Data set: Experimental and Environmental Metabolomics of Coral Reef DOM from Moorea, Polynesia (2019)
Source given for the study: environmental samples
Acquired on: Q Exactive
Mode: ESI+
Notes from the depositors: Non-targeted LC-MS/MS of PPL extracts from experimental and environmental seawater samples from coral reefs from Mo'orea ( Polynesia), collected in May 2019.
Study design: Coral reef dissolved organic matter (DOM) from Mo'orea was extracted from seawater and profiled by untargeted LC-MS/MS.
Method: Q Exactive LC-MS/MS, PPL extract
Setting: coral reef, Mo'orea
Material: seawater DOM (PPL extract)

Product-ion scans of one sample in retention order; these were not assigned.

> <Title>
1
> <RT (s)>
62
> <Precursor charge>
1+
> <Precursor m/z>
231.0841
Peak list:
83.0495, 3
84.0445, 2
85.0286, 2
95.0494, 3
97.0287, 2
99.0443, 2
109.0652, 2
111.0441, 3
112.0761, 2
126.0553, 3
128.0710, 2
139.0397, 2
140.0709, 2
153.0547, 2
167.0826, 2
172.0973, 2
189.1241, 2
195.0775, 3
199.0587, 3
213.0651, 5
213.1246, 4
231.0844, 100

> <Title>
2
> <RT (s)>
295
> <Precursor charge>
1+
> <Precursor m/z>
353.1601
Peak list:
145.1012, 36
157.1014, 39
159.1171, 36
161.0962, 36
173.0962, 45
187.1119, 47
201.0909, 37
215.1070, 44
229.1223, 59
243.1013, 34
243.1379, 52
257.1171, 38
271.1332, 68
275.1287, 42
289.1440, 76
299.1278, 34
307.1561, 34
317.1392, 78
318.1386, 34
335.1514, 100
336.1482, 63
353.1641, 57

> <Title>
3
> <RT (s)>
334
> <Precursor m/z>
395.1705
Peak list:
109.0649, 38
119.0855, 39
171.1171, 39
173.0961, 43
211.1127, 40
225.1280, 38
229.1224, 40
243.1385, 41
253.1230, 41
257.1172, 43
271.1340, 56
285.1496, 58
299.1291, 48
313.1449, 67
317.1403, 50
331.1558, 76
341.1397, 41
359.1505, 85
360.1513, 58
377.1591, 100
378.1580, 65
395.1738, 70

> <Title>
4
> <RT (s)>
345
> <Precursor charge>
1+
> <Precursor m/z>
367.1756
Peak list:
109.0650, 47
119.0856, 47
145.1014, 46
157.1013, 47
159.1170, 46
173.0963, 48
187.1120, 49
203.1071, 45
215.1074, 51
229.1224, 52
243.1381, 62
257.1540, 55
261.1492, 56
271.1333, 58
285.1488, 75
289.1438, 50
303.1595, 81
331.1544, 88
332.1561, 54
349.1660, 100
350.1651, 75
367.1778, 68

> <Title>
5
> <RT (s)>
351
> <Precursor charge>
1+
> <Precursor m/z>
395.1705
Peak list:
109.0650, 42
119.0858, 41
157.1013, 43
171.1172, 42
173.0962, 48
211.1129, 42
215.1072, 46
225.1281, 46
229.1228, 45
243.1381, 53
271.1333, 57
285.1488, 50
299.1281, 57
313.1439, 74
317.1392, 51
331.1544, 79
349.1649, 54
359.1491, 89
360.1513, 65
377.1573, 100
378.1578, 69
395.1678, 70

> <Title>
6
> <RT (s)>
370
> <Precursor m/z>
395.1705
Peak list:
109.0648, 53
119.0858, 47
135.0806, 44
157.1014, 45
171.1168, 53
173.0963, 45
229.1225, 52
243.1381, 47
271.1335, 62
285.1489, 58
299.1281, 59
313.1438, 62
317.1392, 56
331.1541, 87
335.1503, 46
349.1658, 47
359.1490, 80
359.1867, 46
360.1485, 59
377.1564, 100
378.1561, 69
395.1666, 95

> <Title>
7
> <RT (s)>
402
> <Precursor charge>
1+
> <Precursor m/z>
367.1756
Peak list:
107.0856, 56
109.0649, 52
121.1013, 53
123.0806, 54
133.1012, 53
145.1012, 56
157.1014, 53
159.1169, 56
187.1118, 59
229.1224, 60
243.1381, 85
257.1541, 61
271.1330, 62
285.1490, 59
289.1439, 62
303.1594, 84
321.1701, 54
331.1541, 83
331.1910, 56
332.1567, 82
349.1651, 100
350.1670, 98

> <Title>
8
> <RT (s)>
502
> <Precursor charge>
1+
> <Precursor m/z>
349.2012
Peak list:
84.0810, 35
95.0856, 31
107.0856, 39
109.0648, 31
109.1014, 29
119.0859, 38
121.1012, 27
130.0864, 77
131.0904, 48
133.1013, 32
145.1012, 31
151.0755, 32
159.1171, 27
171.1171, 29
257.1534, 36
285.1854, 38
299.1645, 35
313.1802, 48
317.1753, 30
331.1540, 29
331.1910, 74
349.2010, 100

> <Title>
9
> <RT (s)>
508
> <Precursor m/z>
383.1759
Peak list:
81.0701, 46
90.9479, 54
93.0701, 59
95.0858, 65
105.0701, 44
107.0859, 63
109.0651, 53
109.1014, 58
119.0856, 51
121.1014, 67
133.1012, 57
135.0803, 43
145.1013, 58
147.0807, 49
159.1172, 48
171.1172, 50
173.1325, 43
192.1385, 60
235.0625, 74
302.1821, 45
348.1883, 100
366.2006, 56

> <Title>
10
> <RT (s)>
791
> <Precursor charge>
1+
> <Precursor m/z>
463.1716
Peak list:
248.9002, 12
254.9778, 12
275.2602, 5
381.0806, 6
383.0990, 43
397.1134, 41
403.1230, 7
417.1388, 25
422.1441, 14
426.1432, 11
435.1515, 20
440.1548, 100
458.1652, 17
463.1766, 9
